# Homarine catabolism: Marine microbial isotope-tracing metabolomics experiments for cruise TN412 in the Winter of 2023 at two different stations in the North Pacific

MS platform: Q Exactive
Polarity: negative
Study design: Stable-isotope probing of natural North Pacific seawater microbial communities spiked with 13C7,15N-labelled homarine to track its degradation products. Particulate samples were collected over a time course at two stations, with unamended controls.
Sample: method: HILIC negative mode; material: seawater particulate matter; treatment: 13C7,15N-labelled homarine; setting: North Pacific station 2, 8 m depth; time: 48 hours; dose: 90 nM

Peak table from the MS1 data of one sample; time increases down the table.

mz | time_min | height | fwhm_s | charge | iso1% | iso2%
214.080 | 7.68 | 1.1e5 | 32 | - | - | -
93.018 | 7.68 | 5.0e4 | 7 | - | - | -
243.100 | 7.68 | 4.5e4 | 19 | - | - | -
102.055 | 7.70 | 1.3e5 | 57 | - | - | -
389.871 | 7.70 | 8.4e4 | 12 | - | - | -
146.024 | 7.70 | 4.0e4 | 17 | - | - | -
76.003 | 7.72 | 6.4e4 | 13 | - | - | -
116.034 | 7.72 | 4.2e4 | 13 | - | - | -
78.918 | 7.72 | 4.1e4 | 26 | - | - | -
112.998 | 7.72 | 3.9e4 | 18 | - | - | -
61.017 | 7.75 | 3.7e5 | 14 | - | - | -
61.004 | 7.75 | 5.5e4 | 8 | - | - | -
352.895 | 7.76 | 3.9e4 | 15 | - | - | -
116.928 | 7.78 | 1.2e5 | 125 | - | - | -
114.935 | 7.78 | 4.8e4 | 16 | - | - | -
137.071 | 7.78 | 4.4e4 | 16 | - | - | -
61.001 | 7.79 | 1.8e5 | 12 | - | - | -
462.850 | 7.79 | 5.1e4 | 8 | - | - | -
107.037 | 7.83 | 8.3e4 | 8 | - | - | -
213.089 | 7.83 | 7.0e4 | 11 | - | - | -
215.010 | 7.83 | 6.0e4 | 86 | - | - | -
283.907 | 7.86 | 4.7e4 | 19 | - | - | -
61.036 | 7.87 | 7.4e4 | 17 | - | - | -
73.016 | 7.87 | 5.1e4 | 28 | - | - | -
100.003 | 7.87 | 4.9e4 | 33 | - | - | -
61.037 | 7.87 | 4.3e4 | 10 | - | - | -
200.094 | 7.89 | 1.0e5 | 11 | - | - | -
147.056 | 7.89 | 4.8e4 | 11 | - | - | -
215.105 | 7.89 | 4.5e4 | 7 | - | - | -
179.057 | 7.90 | 6.9e4 | 6 | - | - | -
199.073 | 7.90 | 4.2e4 | 23 | - | - | -
151.051 | 7.90 | 4.1e4 | 14 | - | - | -
135.067 | 7.92 | 1.7e5 | 8 | - | - | -
166.062 | 7.93 | 6.1e4 | 5 | - | - | -
205.073 | 7.93 | 5.1e4 | 15 | - | - | -
149.054 | 7.93 | 4.0e4 | 7 | - | - | -
61.017 | 7.95 | 2.9e5 | 5 | - | - | -
84.027 | 7.95 | 8.4e4 | 5 | - | - | -
211.912 | 7.95 | 5.1e4 | 4 | - | - | -
139.062 | 7.96 | 4.3e4 | 8 | - | - | -
178.071 | 8.08 | 2.6e5 | 15 | - | - | -
116.071 | 8.08 | 2.4e5 | 14 | - | - | -
130.086 | 8.08 | 6.5e4 | 16 | - | - | -
283.907 | 8.22 | 5.2e4 | 17 | - | - | -
124.001 | 8.24 | 3.9e4 | 29 | - | - | -
61.017 | 8.25 | 2.7e5 | 5 | - | - | -
93.019 | 8.25 | 6.9e4 | 8 | - | - | -
157.007 | 8.25 | 6.1e4 | 6 | - | - | -
68.024 | 8.25 | 5.6e4 | 18 | - | - | -
210.059 | 8.27 | 1.5e5 | 20 | - | - | -
112.998 | 8.27 | 9.0e4 | 10 | - | - | -
61.004 | 8.27 | 5.5e4 | 15 | - | - | -
157.011 | 8.27 | 4.1e4 | 32 | - | - | -
61.017 | 8.28 | 1.8e5 | 5 | - | - | -
214.081 | 8.28 | 1.1e5 | 7 | - | - | -
95.975 | 8.28 | 4.7e4 | 33 | - | - | -
409.868 | 8.28 | 3.9e4 | 16 | - | - | -
214.081 | 8.30 | 1.1e5 | 53 | - | - | -
356.885 | 8.30 | 6.2e4 | 12 | - | - | -
389.871 | 8.30 | 5.4e4 | 14 | - | - | -
96.019 | 8.30 | 4.8e4 | 20 | - | - | -
140.965 | 8.31 | 3.1e5 | 13 | - | - | -
135.067 | 8.31 | 2.7e5 | 5 | - | - | -
134.071 | 8.31 | 2.2e5 | 9 | - | - | -
202.073 | 8.31 | 2.0e5 | 6 | - | - | -
179.057 | 8.31 | 1.5e5 | 4 | - | - | -
156.942 | 8.31 | 1.5e5 | 4 | - | - | -
200.094 | 8.31 | 1.5e5 | 5 | - | - | -
160.062 | 8.31 | 1.4e5 | 4 | - | - | -
225.089 | 8.31 | 1.2e5 | 13 | - | - | -
145.983 | 8.31 | 1.1e5 | 9 | - | - | -
94.040 | 8.31 | 1.0e5 | 5 | - | - | -
178.062 | 8.31 | 9.8e4 | 16 | - | - | -
150.962 | 8.31 | 9.7e4 | 4 | - | - | -
140.977 | 8.31 | 9.3e4 | 7 | - | - | -
137.046 | 8.31 | 8.1e4 | 17 | - | - | -
193.073 | 8.31 | 7.7e4 | 10 | - | - | -
151.062 | 8.31 | 7.7e4 | 14 | - | - | -
190.954 | 8.31 | 7.4e4 | 8 | - | - | -
192.089 | 8.31 | 7.1e4 | 11 | - | - | -
222.915 | 8.31 | 6.5e4 | 9 | - | - | -
103.998 | 8.31 | 6.4e4 | 9 | - | - | -
109.051 | 8.31 | 6.1e4 | 12 | - | - | -
255.100 | 8.31 | 5.6e4 | 21 | - | - | -
378.874 | 8.31 | 5.6e4 | 18 | - | - | -
205.073 | 8.31 | 5.4e4 | 8 | - | - | -
336.889 | 8.31 | 5.3e4 | 16 | - | - | -
123.067 | 8.31 | 5.3e4 | 25 | - | - | -
176.057 | 8.31 | 5.3e4 | 20 | - | - | -
176.046 | 8.31 | 4.9e4 | 17 | - | - | -
135.038 | 8.31 | 4.5e4 | 10 | - | - | -
119.048 | 8.31 | 4.5e4 | 19 | - | - | -
243.100 | 8.31 | 4.3e4 | 63 | - | - | -
199.062 | 8.31 | 4.0e4 | 10 | - | - | -
418.866 | 8.33 | 5.8e4 | 16 | - | - | -
84.990 | 8.36 | 1.2e5 | 12 | - | - | -
347.886 | 8.36 | 4.6e4 | 20 | - | - | -
367.883 | 8.37 | 4.1e4 | 16 | - | - | -
76.987 | 8.39 | 2.9e5 | 11 | - | - | -
166.062 | 8.39 | 9.1e4 | 15 | - | - | -
72.008 | 8.39 | 7.3e4 | 20 | - | - | -
151.070 | 8.39 | 4.0e4 | 16 | - | - | -
198.078 | 8.41 | 1.5e5 | 15 | - | - | -
162.041 | 8.41 | 1.3e5 | 14 | - | - | -
213.089 | 8.41 | 8.5e4 | 9 | - | - | -
256.086 | 8.41 | 5.6e4 | 15 | - | - | -
119.035 | 8.41 | 4.9e4 | 16 | - | - | -
69.008 | 8.42 | 2.3e5 | 17 | - | - | -
210.078 | 8.42 | 1.1e5 | 7 | - | - | -
150.016 | 8.42 | 6.9e4 | 12 | - | - | -
93.020 | 8.42 | 6.0e4 | 16 | - | - | -
110.024 | 8.42 | 5.8e4 | 29 | - | - | -
196.062 | 8.42 | 5.7e4 | 29 | - | - | -
131.044 | 8.42 | 4.8e4 | 20 | - | - | -
73.016 | 8.42 | 4.6e4 | 12 | - | - | -
135.019 | 8.42 | 4.5e4 | 12 | - | - | -
229.084 | 8.42 | 4.4e4 | 22 | - | - | -
112.051 | 8.42 | 4.3e4 | 18 | - | - | -
135.030 | 8.44 | 9.2e4 | 27 | - | - | -
117.020 | 8.44 | 7.0e4 | 25 | - | - | -
147.030 | 8.44 | 6.8e4 | 15 | - | - | -
93.045 | 8.44 | 6.4e4 | 15 | - | - | -
184.007 | 8.44 | 6.3e4 | 47 | - | - | -
132.019 | 8.44 | 4.8e4 | 17 | - | - | -
151.051 | 8.44 | 4.8e4 | 37 | - | - | -
93.028 | 8.44 | 4.5e4 | 24 | - | - | -
97.003 | 8.44 | 4.1e4 | 20 | - | - | -
93.008 | 8.45 | 2.5e5 | 18 | - | - | -
156.056 | 8.45 | 1.2e5 | 8 | - | - | -
211.074 | 8.45 | 6.5e4 | 23 | - | - | -
169.051 | 8.45 | 6.2e4 | 15 | - | - | -
188.093 | 8.45 | 5.9e4 | 34 | - | - | -
176.082 | 8.45 | 5.6e4 | 38 | - | - | -
199.073 | 8.45 | 5.1e4 | 11 | - | - | -
129.032 | 8.47 | 1.9e5 | 14 | - | - | -
104.024 | 8.47 | 1.0e5 | 11 | - | - | -
191.057 | 8.47 | 6.5e4 | 24 | - | - | -
237.089 | 8.47 | 5.5e4 | 7 | - | - | -
129.018 | 8.47 | 5.4e4 | 23 | - | - | -
160.070 | 8.47 | 5.3e4 | 13 | - | - | -
102.988 | 8.47 | 5.0e4 | 21 | - | - | -
119.043 | 8.47 | 4.4e4 | 19 | - | - | -
180.077 | 8.47 | 4.2e4 | 18 | - | - | -
123.030 | 8.47 | 3.9e4 | 13 | - | - | -
159.029 | 8.48 | 1.7e5 | 11 | - | - | -
134.048 | 8.48 | 1.5e5 | 12 | - | - | -
267.074 | 8.48 | 1.1e5 | 13 | - | - | -
146.965 | 8.48 | 1.0e5 | 18 | - | - | -
72.992 | 8.48 | 9.5e4 | 13 | - | - | -
84.990 | 8.48 | 9.3e4 | 6 | - | - | -
88.987 | 8.48 | 6.3e4 | 7 | - | - | -
155.036 | 8.48 | 6.1e4 | 8 | - | - | -
115.014 | 8.48 | 4.1e4 | 28 | - | - | -
139.016 | 8.50 | 2.4e5 | 7 | - | - | -
109.005 | 8.50 | 8.6e4 | 4 | - | - | -
212.132 | 8.50 | 3.9e4 | 33 | - | - | -
150.962 | 8.50 | 3.9e4 | 8 | - | - | -
211.912 | 8.51 | 4.9e4 | 19 | - | - | -
106.980 | 8.53 | 1.4e5 | 9 | - | - | -
146.972 | 8.53 | 1.0e5 | 9 | - | - | -
144.957 | 8.53 | 6.2e4 | 8 | - | - | -
252.938 | 8.53 | 5.2e4 | 6 | - | - | -
79.956 | 8.54 | 1.7e5 | 11 | - | - | -
125.990 | 8.54 | 5.9e4 | 8 | - | - | -
186.965 | 8.54 | 5.0e4 | 6 | - | - | -
292.931 | 8.54 | 4.0e4 | 6 | - | - | -
129.091 | 8.56 | 6.7e4 | 42 | - | - | -
122.975 | 8.56 | 4.8e4 | 11 | - | - | -
209.969 | 8.56 | 4.5e4 | 7 | - | - | -
115.075 | 8.57 | 1.9e5 | 241 | - | - | -
214.081 | 8.57 | 1.3e5 | 75 | - | - | -
61.017 | 8.59 | 3.3e5 | 9 | - | - | -
73.028 | 8.59 | 1.9e5 | 214 | - | - | -
191.019 | 8.59 | 8.7e4 | 9 | - | - | -
61.005 | 8.59 | 6.3e4 | 19 | - | - | -
143.035 | 8.61 | 5.9e4 | 27 | - | - | -
242.105 | 8.61 | 4.6e4 | 35 | - | - | -
284.268 | 8.62 | 5.1e4 | 19 | - | - | -
61.037 | 8.62 | 4.1e4 | 10 | - | - | -
170.996 | 8.64 | 8.2e4 | 26 | - | - | -
347.886 | 8.64 | 5.5e4 | 8 | - | - | -
116.928 | 8.65 | 1.3e5 | 61 | - | - | -
235.121 | 8.65 | 5.2e4 | 37 | - | - | -
91.021 | 8.67 | 1.5e5 | 226 | - | - | -
166.062 | 8.67 | 6.8e4 | 14 | - | - | -
352.895 | 8.67 | 5.1e4 | 69 | - | - | -
367.882 | 8.67 | 4.8e4 | 13 | - | - | -
103.029 | 8.67 | 3.9e4 | 12 | - | - | -
188.057 | 8.68 | 7.3e4 | 18 | - | - | -
82.029 | 8.71 | 4.2e5 | 21 | - | - | -
356.885 | 8.71 | 6.3e4 | 14 | - | - | -
303.903 | 8.71 | 6.1e4 | 32 | - | - | -
77.968 | 8.74 | 4.8e4 | 34 | - | - | -
242.078 | 8.76 | 6.2e4 | 10 | - | - | -
283.637 | 8.77 | 4.0e4 | 105 | - | - | -
168.049 | 8.79 | 9.8e4 | 38 | - | - | -
484.838 | 8.81 | 5.2e4 | 23 | - | - | -
162.030 | 8.81 | 4.1e4 | 13 | - | - | -
91.021 | 8.82 | 1.4e5 | 30 | - | - | -
250.921 | 8.82 | 6.8e4 | 29 | - | - | -
